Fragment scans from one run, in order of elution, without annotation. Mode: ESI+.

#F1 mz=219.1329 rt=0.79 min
132.1013 (I=100),
173.1352 (I=88),
175.0829 (I=45),
176.9864 (I=15),
195.0145 (I=48),
202.0288 (I=13)

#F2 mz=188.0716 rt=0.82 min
126.0930 (I=7),
132.0981 (I=3),
141.0529 (I=3),
143.1157 (I=20),
144.0780 (I=7),
144.1011 (I=3),
146.0599 (I=22),
170.0629 (I=5),
181.9843 (I=5),
188.0722 (I=100)

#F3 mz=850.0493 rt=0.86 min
236.9554 (I=4),
299.9288 (I=5),
319.9301 (I=7),
339.9321 (I=5),
543.9704 (I=8),
655.9778 (I=6),
675.9866 (I=11),
808.0040 (I=100),
809.0135 (I=9),
850.0503 (I=28)

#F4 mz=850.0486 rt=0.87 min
248.9130 (I=7),
411.9375 (I=5),
543.9669 (I=8),
583.9764 (I=5),
655.9753 (I=8),
675.9828 (I=24),
808.0057 (I=100),
809.0133 (I=25),
810.0193 (I=6),
850.0562 (I=49)

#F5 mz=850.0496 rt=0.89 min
188.0997 (I=4),
245.9360 (I=7),
319.9383 (I=6),
339.9441 (I=5),
523.9617 (I=5),
655.9877 (I=6),
675.9775 (I=18),
808.0056 (I=100),
809.0048 (I=12),
850.0482 (I=40)

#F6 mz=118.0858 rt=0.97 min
97.9709 (I=15),
118.0855 (I=100)

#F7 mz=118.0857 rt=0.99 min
99.9519 (I=16),
118.0853 (I=100)

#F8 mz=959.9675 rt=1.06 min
96.9197 (I=56),
227.0749 (I=86),
247.9360 (I=63),
259.9290 (I=59),
495.0546 (I=100),
559.9409 (I=61),
621.9257 (I=69),
688.1794 (I=74),
757.2123 (I=68),
789.9888 (I=75)

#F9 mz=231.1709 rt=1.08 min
81.0332 (I=10),
86.0937 (I=14),
116.0740 (I=15),
185.1637 (I=9),
188.1222 (I=11),
190.0687 (I=9),
190.9672 (I=8),
213.0776 (I=11),
214.1440 (I=8),
231.1675 (I=100)

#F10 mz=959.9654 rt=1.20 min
206.0968 (I=20),
227.0766 (I=19),
304.9134 (I=26),
355.9163 (I=22),
480.0090 (I=24),
617.2122 (I=19),
719.4641 (I=16),
789.9924 (I=17),
957.9886 (I=100),
959.9550 (I=78)

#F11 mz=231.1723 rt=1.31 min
117.0722 (I=29),
120.0755 (I=27),
132.0976 (I=25),
184.1140 (I=16),
185.1669 (I=31),
186.0637 (I=20),
215.1265 (I=24),
231.1687 (I=100)

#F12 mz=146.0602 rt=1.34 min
97.0292 (I=17),
100.0785 (I=20),
118.0650 (I=31),
121.9657 (I=13),
146.0614 (I=100)

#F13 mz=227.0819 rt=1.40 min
118.0923 (I=25),
183.1167 (I=72),
184.9788 (I=16),
185.1644 (I=23),
209.1610 (I=24),
209.9182 (I=11),
210.0549 (I=19),
225.2868 (I=10),
227.0818 (I=100)

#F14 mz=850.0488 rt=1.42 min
228.9064 (I=10),
246.9161 (I=5),
319.9314 (I=5),
411.9390 (I=5),
523.9596 (I=6),
655.9720 (I=6),
675.9803 (I=5),
808.0041 (I=100),
809.0061 (I=18),
850.0505 (I=50)

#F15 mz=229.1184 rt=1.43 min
84.0415 (I=9),
95.0819 (I=6),
116.0692 (I=12),
118.0878 (I=29),
119.0926 (I=7),
183.1103 (I=70),
184.1259 (I=11),
191.1866 (I=12),
204.9632 (I=7),
229.1150 (I=100)

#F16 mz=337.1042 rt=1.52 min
311.1884 (I=18),
313.1974 (I=20),
318.1191 (I=16),
335.1785 (I=42),
335.2191 (I=23),
337.0994 (I=100)

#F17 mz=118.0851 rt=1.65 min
90.8509 (I=5),
118.0844 (I=100)

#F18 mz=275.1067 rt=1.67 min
100.9892 (I=98),
107.0833 (I=51),
109.1002 (I=87),
178.9977 (I=39),
183.0915 (I=29),
203.0869 (I=48),
210.9894 (I=100),
227.2018 (I=13),
250.9422 (I=67),
257.2176 (I=39)

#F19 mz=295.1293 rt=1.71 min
99.0056 (I=8),
103.0519 (I=7),
136.0756 (I=11),
166.0874 (I=26),
184.1461 (I=8),
219.1351 (I=8),
247.1050 (I=14),
275.1090 (I=9),
293.1108 (I=11),
295.1331 (I=100)

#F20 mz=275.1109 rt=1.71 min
129.1042 (I=10),
159.0912 (I=7),
173.1228 (I=5),
186.9746 (I=7),
202.0937 (I=12),
215.1009 (I=7),
232.9171 (I=6),
241.0994 (I=7),
259.1100 (I=7),
275.1120 (I=100)

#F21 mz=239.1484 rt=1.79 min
133.0880 (I=46),
149.1344 (I=26),
177.1095 (I=19),
179.1738 (I=5),
205.2034 (I=23),
211.9420 (I=10),
239.1458 (I=100)

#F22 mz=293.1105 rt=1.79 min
109.0683 (I=27),
153.0657 (I=22),
166.0885 (I=85),
182.0775 (I=52),
186.0839 (I=29),
189.0784 (I=24),
232.0930 (I=50),
247.1095 (I=28),
267.1691 (I=26),
293.1092 (I=100)

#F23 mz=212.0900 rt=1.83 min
211.0836 (I=11),
211.1624 (I=17),
212.0858 (I=100)

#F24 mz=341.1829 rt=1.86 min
144.0996 (I=18),
156.0787 (I=47),
162.0998 (I=16),
197.0777 (I=15),
244.0559 (I=13),
279.1964 (I=13),
322.1486 (I=14),
339.1524 (I=16),
339.2408 (I=13),
341.1843 (I=100)

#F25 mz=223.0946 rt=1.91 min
155.0823 (I=15),
176.0749 (I=12),
177.0544 (I=32),
196.9958 (I=7),
197.1691 (I=17),
205.1189 (I=22),
217.0791 (I=26),
223.0907 (I=100)

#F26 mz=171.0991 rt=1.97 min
161.9823 (I=8),
171.0989 (I=100)

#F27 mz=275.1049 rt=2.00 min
130.0540 (I=19),
130.0678 (I=23),
159.0965 (I=37),
166.0895 (I=29),
168.0899 (I=26),
188.0703 (I=42),
202.0834 (I=50),
205.0956 (I=32),
257.1446 (I=21),
275.1010 (I=100)

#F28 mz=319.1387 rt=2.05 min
144.0958 (I=8),
179.0674 (I=9),
187.1078 (I=10),
188.0177 (I=10),
188.0711 (I=11),
196.0811 (I=7),
201.1215 (I=11),
234.0934 (I=7),
317.2453 (I=7),
319.1359 (I=100)

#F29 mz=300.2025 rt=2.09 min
103.0751 (I=11),
116.0749 (I=13),
132.0889 (I=14),
133.0880 (I=11),
177.1142 (I=16),
197.1330 (I=11),
227.1955 (I=9),
281.1815 (I=14),
283.1732 (I=100),
300.2061 (I=19)

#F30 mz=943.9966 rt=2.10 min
249.1340 (I=9),
262.1435 (I=6),
382.2596 (I=9),
480.4837 (I=11),
481.2247 (I=5),
508.0641 (I=6),
655.0770 (I=6),
725.0496 (I=6),
940.9966 (I=7),
944.0050 (I=100)

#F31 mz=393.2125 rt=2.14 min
103.0600 (I=18),
116.0360 (I=15),
167.0341 (I=29),
201.1282 (I=12),
201.1900 (I=12),
213.1615 (I=13),
282.0656 (I=12),
352.1852 (I=13),
391.1907 (I=24),
393.2128 (I=100)

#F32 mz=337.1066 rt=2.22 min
102.0580 (I=24),
114.1048 (I=24),
120.0851 (I=33),
185.1882 (I=25),
186.0783 (I=25),
226.0995 (I=16),
271.2420 (I=16),
281.0400 (I=15),
335.1501 (I=21),
337.1087 (I=100)

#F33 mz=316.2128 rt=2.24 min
102.0882 (I=37),
105.0352 (I=21),
123.1157 (I=21),
149.0574 (I=43),
167.0450 (I=12),
171.1050 (I=18),
181.0523 (I=13),
209.0790 (I=70),
281.1060 (I=37),
316.2164 (I=100)

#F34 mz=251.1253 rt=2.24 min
117.0962 (I=21),
159.1145 (I=14),
193.1953 (I=18),
217.1028 (I=20),
224.8901 (I=5),
229.0707 (I=12),
243.1197 (I=11),
251.1221 (I=100)

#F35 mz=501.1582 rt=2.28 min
159.0516 (I=8),
173.0299 (I=6),
216.0712 (I=9),
246.1940 (I=7),
292.1383 (I=8),
366.2181 (I=7),
467.2086 (I=7),
498.2251 (I=8),
499.2008 (I=6),
501.1623 (I=100)

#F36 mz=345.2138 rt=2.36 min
107.0844 (I=65),
113.0941 (I=65),
149.1318 (I=76),
151.0915 (I=79),
158.0901 (I=74),
175.1126 (I=58),
215.1035 (I=68),
217.1361 (I=58),
233.1464 (I=100),
327.0720 (I=89)

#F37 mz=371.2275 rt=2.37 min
89.0609 (I=21),
133.0865 (I=70),
177.1153 (I=45),
183.1493 (I=13),
298.2184 (I=13),
326.1878 (I=16),
352.1466 (I=14),
354.1967 (I=13),
369.1837 (I=16),
371.2329 (I=100)

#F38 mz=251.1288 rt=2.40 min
99.0464 (I=27),
112.1146 (I=23),
120.0807 (I=20),
187.0759 (I=24),
227.1198 (I=24),
233.0791 (I=17),
234.1505 (I=14),
243.2378 (I=14),
249.1187 (I=19),
251.1284 (I=100)

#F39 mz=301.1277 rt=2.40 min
135.1241 (I=21),
159.0890 (I=26),
196.0264 (I=22),
200.1406 (I=29),
265.1473 (I=22),
285.1202 (I=69),
299.0982 (I=27),
299.1826 (I=22),
299.2866 (I=23),
301.1279 (I=100)

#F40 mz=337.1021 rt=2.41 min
120.0808 (I=18),
166.0877 (I=11),
204.1327 (I=12),
262.1386 (I=14),
273.1234 (I=9),
292.0146 (I=10),
327.2140 (I=9),
332.2191 (I=8),
335.1646 (I=10),
337.1057 (I=100)

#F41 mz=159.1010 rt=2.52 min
97.9677 (I=28),
106.9932 (I=32),
146.9650 (I=30),
159.1031 (I=100)

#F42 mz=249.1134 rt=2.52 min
98.9736 (I=9),
141.0956 (I=12),
157.0935 (I=8),
159.0578 (I=11),
172.1297 (I=11),
184.1737 (I=12),
213.1071 (I=12),
231.0982 (I=11),
231.1280 (I=20),
249.1155 (I=100)

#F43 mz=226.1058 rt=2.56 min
111.1151 (I=5),
113.0197 (I=3),
121.0955 (I=4),
133.0995 (I=4),
153.0879 (I=3),
160.9772 (I=3),
167.1791 (I=4),
170.0628 (I=4),
203.0476 (I=4),
226.1051 (I=100)

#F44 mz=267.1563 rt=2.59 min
110.0745 (I=6),
111.0758 (I=4),
113.0170 (I=5),
159.0793 (I=4),
187.0691 (I=4),
204.0718 (I=4),
212.1353 (I=5),
231.1204 (I=7),
249.1135 (I=21),
267.1559 (I=100)

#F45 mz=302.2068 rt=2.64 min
97.0667 (I=94),
103.0519 (I=96),
132.1055 (I=86),
161.0930 (I=74),
167.0719 (I=75),
199.1051 (I=96),
221.1260 (I=76),
256.1878 (I=85),
283.2356 (I=89),
285.1808 (I=100)

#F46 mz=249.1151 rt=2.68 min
93.0691 (I=14),
177.0563 (I=8),
183.0795 (I=7),
188.0454 (I=7),
190.0549 (I=7),
198.0692 (I=7),
204.0880 (I=8),
205.0909 (I=8),
207.1101 (I=9),
249.1129 (I=100)

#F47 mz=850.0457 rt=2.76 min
543.9642 (I=4),
563.9854 (I=8),
675.9858 (I=16),
676.9929 (I=6),
808.0000 (I=100),
809.0062 (I=24),
810.0120 (I=4),
850.0536 (I=26)

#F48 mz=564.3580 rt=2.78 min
89.0603 (I=16),
133.0913 (I=32),
177.1181 (I=13),
221.1362 (I=19),
323.1505 (I=10),
330.1429 (I=12),
495.1362 (I=9),
547.3352 (I=45),
562.2404 (I=10),
564.3655 (I=100)

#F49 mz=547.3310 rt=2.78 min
177.1125 (I=100),
221.1361 (I=40),
240.1284 (I=43),
260.0945 (I=49),
270.1411 (I=39),
309.1859 (I=38),
400.7489 (I=35),
403.1867 (I=41),
428.2494 (I=34),
443.2195 (I=33)

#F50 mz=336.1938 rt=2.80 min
159.0899 (I=79),
171.1203 (I=73),
199.1344 (I=85),
221.0508 (I=72),
228.0717 (I=78),
229.1559 (I=87),
233.0639 (I=100),
250.0870 (I=97),
291.1776 (I=86),
319.1964 (I=76)

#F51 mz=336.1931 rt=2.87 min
86.0989 (I=71),
120.0791 (I=28),
132.0988 (I=48),
139.0578 (I=32),
153.0913 (I=33),
171.1100 (I=33),
205.0968 (I=100),
213.1264 (I=29),
277.1190 (I=33),
336.1974 (I=63)

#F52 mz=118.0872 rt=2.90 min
90.9462 (I=15),
118.0881 (I=100)

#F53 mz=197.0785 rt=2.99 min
114.0678 (I=97),
118.0895 (I=100),
139.0005 (I=60),
166.0121 (I=68)

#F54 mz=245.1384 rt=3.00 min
97.1050 (I=12),
135.0769 (I=9),
186.0549 (I=7),
189.1122 (I=19),
198.1810 (I=15),
226.1441 (I=8),
227.1246 (I=36),
228.1539 (I=14),
241.0529 (I=7),
245.1419 (I=100)

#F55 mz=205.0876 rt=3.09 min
97.0955 (I=32),
178.0117 (I=13),
181.0030 (I=5),
189.1136 (I=100)

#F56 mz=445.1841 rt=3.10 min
99.0424 (I=10),
120.0827 (I=5),
147.0408 (I=5),
161.0562 (I=6),
176.0933 (I=6),
177.1113 (I=9),
189.1159 (I=6),
255.0895 (I=6),
277.1249 (I=8),
445.1861 (I=100)

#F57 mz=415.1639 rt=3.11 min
132.0672 (I=11),
161.0997 (I=14),
179.0737 (I=15),
209.0531 (I=14),
221.1436 (I=16),
227.0585 (I=16),
245.0736 (I=21),
263.0808 (I=18),
286.1012 (I=13),
415.1630 (I=100)

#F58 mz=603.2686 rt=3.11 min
211.0982 (I=14),
227.0593 (I=22),
245.0721 (I=18),
263.0813 (I=35),
278.9239 (I=11),
323.1957 (I=10),
335.1307 (I=10),
415.1653 (I=100),
416.1685 (I=38),
544.1717 (I=10)

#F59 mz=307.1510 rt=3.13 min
114.0762 (I=9),
160.0751 (I=10),
188.9910 (I=8),
216.1341 (I=16),
249.0348 (I=11),
273.1361 (I=8),
289.1621 (I=10),
291.1301 (I=17),
305.1383 (I=14),
307.1490 (I=100)

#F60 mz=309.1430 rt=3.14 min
121.0978 (I=4),
139.1157 (I=5),
208.1475 (I=5),
273.1226 (I=9),
291.1349 (I=83),
292.1353 (I=8),
307.1176 (I=9),
307.1512 (I=26),
307.1952 (I=5),
309.1468 (I=100)

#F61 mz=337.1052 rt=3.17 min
118.0858 (I=60),
141.0923 (I=62),
192.1096 (I=53),
211.1687 (I=60),
234.0721 (I=63),
235.0949 (I=100),
249.1472 (I=52),
277.1900 (I=52),
319.1939 (I=42),
335.1863 (I=70)

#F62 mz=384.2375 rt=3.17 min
89.0613 (I=25),
133.0874 (I=100),
175.0986 (I=55),
177.1131 (I=68),
189.1620 (I=28),
195.1272 (I=27),
238.1149 (I=27),
239.1489 (I=25),
332.2325 (I=27),
382.2195 (I=76)

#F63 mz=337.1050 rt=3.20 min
116.0702 (I=16),
133.0819 (I=11),
166.0901 (I=16),
172.1024 (I=16),
173.0756 (I=14),
192.0955 (I=14),
211.0977 (I=16),
283.1606 (I=20),
335.1789 (I=27),
337.1023 (I=100)

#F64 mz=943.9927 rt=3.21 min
124.0838 (I=14),
235.1177 (I=12),
249.1616 (I=16),
405.2478 (I=14),
439.1656 (I=11),
533.1897 (I=12),
537.7812 (I=13),
677.9844 (I=12),
922.4926 (I=11),
943.9877 (I=100)

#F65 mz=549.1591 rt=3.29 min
149.0473 (I=28),
233.0839 (I=31),
308.0910 (I=24),
334.1632 (I=28),
337.1017 (I=100),
337.1366 (I=27),
442.3020 (I=27),
490.3347 (I=26),
515.2082 (I=24),
549.1647 (I=82)

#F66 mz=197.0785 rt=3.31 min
95.0892 (I=15),
139.0338 (I=9),
169.1179 (I=10),
172.9851 (I=15),
176.0093 (I=8),
179.0873 (I=12),
197.0752 (I=100)

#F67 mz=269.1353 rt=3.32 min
123.1117 (I=28),
163.1496 (I=26),
180.0171 (I=17),
188.1450 (I=14),
215.1432 (I=21),
227.1759 (I=16),
251.2316 (I=24),
253.0975 (I=17),
267.1493 (I=14),
269.1333 (I=100)

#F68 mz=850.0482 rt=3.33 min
247.1584 (I=6),
256.9677 (I=7),
319.9453 (I=7),
451.9454 (I=7),
543.9538 (I=12),
675.9853 (I=17),
807.9990 (I=100),
809.0015 (I=19),
810.0190 (I=6),
850.0468 (I=31)

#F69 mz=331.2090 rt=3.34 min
105.0346 (I=15),
133.0867 (I=18),
149.0584 (I=26),
173.1350 (I=18),
189.1033 (I=17),
216.0968 (I=16),
259.1803 (I=15),
287.1302 (I=22),
329.1991 (I=16),
331.2086 (I=100)

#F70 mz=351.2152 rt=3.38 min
167.1075 (I=3),
229.1111 (I=3),
233.1550 (I=3),
235.0889 (I=4),
235.2171 (I=4),
268.1615 (I=4),
293.1368 (I=4),
349.1656 (I=8),
349.2088 (I=11),
351.2141 (I=100)

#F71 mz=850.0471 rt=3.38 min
283.1212 (I=5),
332.1143 (I=4),
451.9570 (I=5),
583.9753 (I=5),
655.9662 (I=6),
675.9886 (I=11),
695.9959 (I=4),
808.0008 (I=100),
809.0012 (I=11),
850.0461 (I=43)

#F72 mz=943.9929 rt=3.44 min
163.0792 (I=9),
175.0753 (I=10),
214.0811 (I=9),
292.1718 (I=12),
323.0767 (I=13),
383.1564 (I=10),
385.2433 (I=10),
493.9864 (I=14),
928.3497 (I=9),
943.9866 (I=100)

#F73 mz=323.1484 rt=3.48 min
189.0582 (I=27),
208.2102 (I=14),
220.1760 (I=26),
264.1724 (I=16),
281.2556 (I=14),
299.1261 (I=13),
305.1455 (I=16),
321.1721 (I=35),
321.2402 (I=16),
323.1453 (I=100)

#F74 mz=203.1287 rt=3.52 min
111.0812 (I=10),
167.0659 (I=5),
185.0914 (I=12),
187.1032 (I=9),
203.1302 (I=100)

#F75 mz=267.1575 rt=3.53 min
124.1494 (I=7),
128.0298 (I=39),
133.0965 (I=20),
209.1134 (I=35),
249.2245 (I=5),
267.1552 (I=100)

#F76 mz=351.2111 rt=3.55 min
165.0910 (I=19),
218.0770 (I=20),
218.1588 (I=21),
266.1448 (I=24),
273.1303 (I=33),
311.0894 (I=20),
327.1671 (I=20),
333.2995 (I=25),
349.1942 (I=59),
351.2118 (I=100)

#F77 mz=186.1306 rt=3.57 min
85.0239 (I=26),
113.0243 (I=23),
124.0854 (I=15),
124.9567 (I=19),
141.0558 (I=24),
149.1304 (I=15),
163.1154 (I=100),
167.0994 (I=14),
181.1266 (I=50),
186.1299 (I=95)

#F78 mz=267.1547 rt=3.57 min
141.0878 (I=64),
173.1318 (I=73),
189.0270 (I=47),
191.0986 (I=68),
196.0947 (I=76),
245.0415 (I=58),
249.1803 (I=34),
265.2531 (I=100)

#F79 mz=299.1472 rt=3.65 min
99.0392 (I=7),
178.1262 (I=7),
239.2312 (I=12),
253.2394 (I=9),
258.2585 (I=7),
262.1805 (I=12),
263.2362 (I=6),
265.1322 (I=8),
272.2335 (I=13),
299.1452 (I=100)

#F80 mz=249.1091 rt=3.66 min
154.8531 (I=22),
192.0751 (I=64),
207.1242 (I=100)

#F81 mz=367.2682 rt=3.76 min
117.0900 (I=47),
175.0717 (I=45),
249.1565 (I=49),
253.1308 (I=42),
297.1683 (I=44),
305.1779 (I=44),
306.2256 (I=45),
307.2043 (I=63),
365.1802 (I=100),
365.2324 (I=42)

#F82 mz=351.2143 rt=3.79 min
187.0625 (I=4),
204.1034 (I=4),
209.1183 (I=5),
237.1199 (I=6),
280.1846 (I=4),
304.1870 (I=5),
327.1608 (I=5),
349.1587 (I=8),
349.1937 (I=29),
351.2109 (I=100)

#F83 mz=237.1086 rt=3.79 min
110.0708 (I=10),
237.1117 (I=100)

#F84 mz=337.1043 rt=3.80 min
114.9819 (I=11),
189.1264 (I=8),
209.1228 (I=11),
268.1490 (I=8),
277.1339 (I=10),
291.1836 (I=9),
311.2033 (I=10),
333.2118 (I=9),
335.1785 (I=26),
337.0999 (I=100)

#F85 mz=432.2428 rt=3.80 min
173.1135 (I=16),
179.0727 (I=14),
213.1166 (I=14),
214.1153 (I=19),
227.1249 (I=15),
293.1965 (I=14),
304.1183 (I=22),
414.1973 (I=15),
414.2319 (I=19),
432.2375 (I=100)

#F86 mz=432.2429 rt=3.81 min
132.0919 (I=69),
156.0726 (I=51),
161.1291 (I=51),
169.1469 (I=49),
201.0395 (I=62),
277.0998 (I=62),
293.2014 (I=84),
371.2245 (I=52),
414.2437 (I=100),
430.2695 (I=53)

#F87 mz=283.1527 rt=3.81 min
129.1272 (I=18),
139.1202 (I=13),
157.1230 (I=13),
167.0654 (I=13),
167.1801 (I=14),
225.2240 (I=14),
238.0734 (I=22),
265.1432 (I=22),
281.1475 (I=19),
283.1547 (I=100)

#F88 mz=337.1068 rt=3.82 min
120.0824 (I=9),
123.1225 (I=9),
166.0890 (I=13),
169.0298 (I=8),
169.0849 (I=10),
243.1670 (I=7),
277.1499 (I=8),
293.1298 (I=7),
335.1747 (I=19),
337.1052 (I=100)

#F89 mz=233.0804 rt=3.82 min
188.1529 (I=14),
233.0814 (I=100)

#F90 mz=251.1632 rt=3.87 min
117.0643 (I=68),
125.1288 (I=25),
175.1125 (I=53),
193.1985 (I=100),
217.0980 (I=96),
235.1685 (I=34)

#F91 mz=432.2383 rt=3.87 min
133.0897 (I=9),
209.0757 (I=8),
240.1141 (I=17),
275.1942 (I=18),
286.1051 (I=12),
291.1934 (I=8),
304.1255 (I=16),
311.2144 (I=16),
414.2195 (I=10),
432.2423 (I=100)

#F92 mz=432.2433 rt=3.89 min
111.0444 (I=21),
224.1058 (I=19),
240.0988 (I=32),
258.1069 (I=29),
385.7968 (I=19),
397.1357 (I=27),
412.2899 (I=18),
414.2125 (I=25),
415.2034 (I=28),
432.2458 (I=100)

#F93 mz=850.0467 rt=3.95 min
154.1349 (I=5),
246.9260 (I=5),
359.9422 (I=4),
520.3230 (I=5),
543.9646 (I=7),
563.9623 (I=11),
675.9894 (I=11),
808.0010 (I=100),
809.0181 (I=23),
850.0530 (I=47)

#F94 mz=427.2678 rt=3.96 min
131.0467 (I=7),
151.1210 (I=8),
204.0163 (I=8),
225.1227 (I=7),
247.0821 (I=7),
317.1945 (I=9),
379.2047 (I=8),
393.2222 (I=9),
425.2144 (I=10),
427.2680 (I=100)

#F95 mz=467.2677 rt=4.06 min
111.0438 (I=50),
155.1090 (I=32),
173.1180 (I=38),
233.0744 (I=41),
247.0752 (I=40),
253.1748 (I=37),
262.1063 (I=33),
449.2500 (I=66),
451.2727 (I=43),
465.2603 (I=100)

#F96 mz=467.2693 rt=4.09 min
135.0862 (I=10),
165.0771 (I=11),
177.0853 (I=11),
251.1295 (I=17),
275.1295 (I=9),
291.1541 (I=9),
296.2273 (I=10),
429.2606 (I=11),
449.2575 (I=16),
467.2709 (I=100)

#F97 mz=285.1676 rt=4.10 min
103.0370 (I=19),
109.0607 (I=13),
121.0991 (I=19),
132.1031 (I=16),
165.0935 (I=14),
199.1024 (I=13),
226.2281 (I=17),
249.1429 (I=17),
267.1438 (I=18),
285.1668 (I=100)

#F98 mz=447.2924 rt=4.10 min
199.1260 (I=14),
228.0813 (I=12),
229.1414 (I=13),
232.1079 (I=12),
261.1110 (I=15),
323.2281 (I=12),
349.1956 (I=13),
429.1823 (I=11),
445.2696 (I=23),
447.2863 (I=100)

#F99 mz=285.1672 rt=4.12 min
113.0968 (I=13),
156.0044 (I=16),
177.0897 (I=19),
177.1230 (I=10),
243.2343 (I=7),
248.2354 (I=7),
261.2409 (I=9),
267.1799 (I=13),
268.1634 (I=11),
285.1656 (I=100)

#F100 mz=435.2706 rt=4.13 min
117.0518 (I=23),
161.0619 (I=28),
175.0376 (I=22),
211.1506 (I=23),
261.1040 (I=22),
264.1116 (I=22),
279.0628 (I=22),
335.1679 (I=24),
433.2568 (I=22),
435.2734 (I=100)

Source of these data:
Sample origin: Homo sapiens
Acquired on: maXis
Preparation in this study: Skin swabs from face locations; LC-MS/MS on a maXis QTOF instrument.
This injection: treatment: Colgate facial cleanser; time: day 14, 0 hours after use; material: facial skin swab
Title: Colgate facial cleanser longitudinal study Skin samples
